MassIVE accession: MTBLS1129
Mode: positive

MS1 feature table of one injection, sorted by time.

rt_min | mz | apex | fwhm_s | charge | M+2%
2.54 | 350.598 | 5.9e3 | 2 | - | -
2.54 | 419.107 | 5.7e3 | 2 | - | -
2.54 | 392.146 | 5.1e3 | 2 | - | -
2.54 | 806.321 | 4.9e3 | 2 | 2 | -
2.54 | 777.858 | 4.9e3 | 2 | - | -
2.54 | 396.419 | 4.4e3 | 3 | - | -
2.54 | 537.880 | 4.3e3 | 1 | 3 | -
2.54 | 422.171 | 1.2e4 | 3 | 3 | -
2.54 | 605.793 | 1.2e4 | 2 | 2 | -
2.54 | 463.756 | 1.2e4 | 2 | - | -
2.54 | 632.750 | 1.0e4 | 2 | 2 | -
2.54 | 404.196 | 9.0e3 | 3 | 3 | -
2.54 | 437.752 | 7.4e3 | 2 | 2 | -
2.54 | 360.499 | 5.8e3 | 3 | 3 | -
2.54 | 414.842 | 4.4e3 | 2 | - | -
2.54 | 498.759 | 3.8e3 | 3 | - | -
2.55 | 307.643 | 1.6e4 | 2 | - | -
2.55 | 263.138 | 1.6e4 | 3 | - | -
2.55 | 560.256 | 5.4e3 | 2 | 3 | -
2.55 | 456.726 | 4.6e3 | 2 | - | -
2.55 | 416.845 | 4.5e3 | 2 | - | -
2.55 | 820.900 | 4.5e3 | 2 | - | -
2.55 | 316.881 | 4.0e3 | 3 | - | -
2.55 | 507.284 | 3.8e3 | 2 | - | -
2.55 | 551.278 | 3.7e3 | 1 | 2 | -
2.55 | 405.221 | 3.5e3 | 2 | 3 | -
2.56 | 471.220 | 1.9e4 | 2 | 2 | -
2.56 | 642.287 | 1.5e4 | 2 | 2 | -
2.56 | 460.925 | 5.3e3 | 2 | - | -
2.56 | 441.178 | 4.1e3 | 3 | 3 | -
2.56 | 365.157 | 7.7e3 | 2 | - | -
2.56 | 469.757 | 5.3e3 | 2 | - | -
2.57 | 481.223 | 2.4e4 | 2 | 2 | -
2.57 | 470.011 | 6.3e3 | 2 | - | -
2.57 | 333.801 | 4.8e3 | 2 | 3 | -
2.57 | 500.196 | 4.1e3 | 2 | - | -
2.57 | 427.702 | 4.0e3 | 2 | - | -
2.57 | 372.221 | 4.0e3 | 3 | - | -
2.57 | 376.219 | 3.7e3 | 2 | - | -
2.57 | 519.247 | 8.2e3 | 3 | 2 | -
